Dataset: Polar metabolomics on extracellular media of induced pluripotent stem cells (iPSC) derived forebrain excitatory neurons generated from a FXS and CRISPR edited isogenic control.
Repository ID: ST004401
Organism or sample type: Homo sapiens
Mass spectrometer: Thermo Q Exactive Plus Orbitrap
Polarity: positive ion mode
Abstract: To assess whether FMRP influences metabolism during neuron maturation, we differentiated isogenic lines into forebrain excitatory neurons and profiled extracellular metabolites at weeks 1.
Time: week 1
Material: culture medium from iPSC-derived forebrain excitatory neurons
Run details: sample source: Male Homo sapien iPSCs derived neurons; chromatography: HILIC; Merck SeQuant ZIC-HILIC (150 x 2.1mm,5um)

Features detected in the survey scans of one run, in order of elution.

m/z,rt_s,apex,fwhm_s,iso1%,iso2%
99.075,178,7.8e4,128,-,-
206.139,178,7.7e4,16,-,-
236.164,178,6.4e4,111,-,-
154.061,178,5.9e4,10,-,-
157.988,178,4.2e4,14,-,-
224.105,179,2.5e5,17,-,-
114.128,179,1.7e5,156,-,-
189.113,179,7.0e4,16,-,-
204.124,179,6.5e4,20,-,-
161.071,179,6.5e4,22,-,-
71.048,179,5.8e4,22,-,-
170.081,179,4.4e4,24,-,-
126.078,181,4.6e5,11,-,-
183.149,181,7.4e4,147,-,-
197.129,181,5.5e4,23,-,-
82.066,181,5.0e4,7,-,-
134.118,181,4.9e4,11,-,-
203.093,181,3.9e4,10,-,-
107.061,182,4.2e5,47,-,-
182.085,182,3.7e5,39,-,-
136.022,182,1.8e5,160,-,-
155.081,182,1.0e5,47,-,-
155.069,182,9.0e4,19,-,-
89.071,182,8.8e4,49,-,-
159.149,182,6.1e4,20,-,-
130.065,182,5.6e4,16,-,-
71.049,182,5.3e4,7,-,-
73.312,182,5.3e4,16,-,-
122.060,182,4.2e4,23,-,-
150.077,184,2.3e5,63,-,-
181.108,184,1.9e5,33,-,-
400.184,184,7.7e4,17,-,-
142.098,184,7.4e4,150,-,-
128.090,184,5.8e4,26,-,-
400.051,184,4.9e4,13,-,-
232.154,184,4.2e4,22,-,-
71.049,185,7.2e4,13,-,-
178.086,185,6.0e4,23,-,-
151.061,185,5.4e4,20,-,-
108.056,185,5.0e4,45,-,-
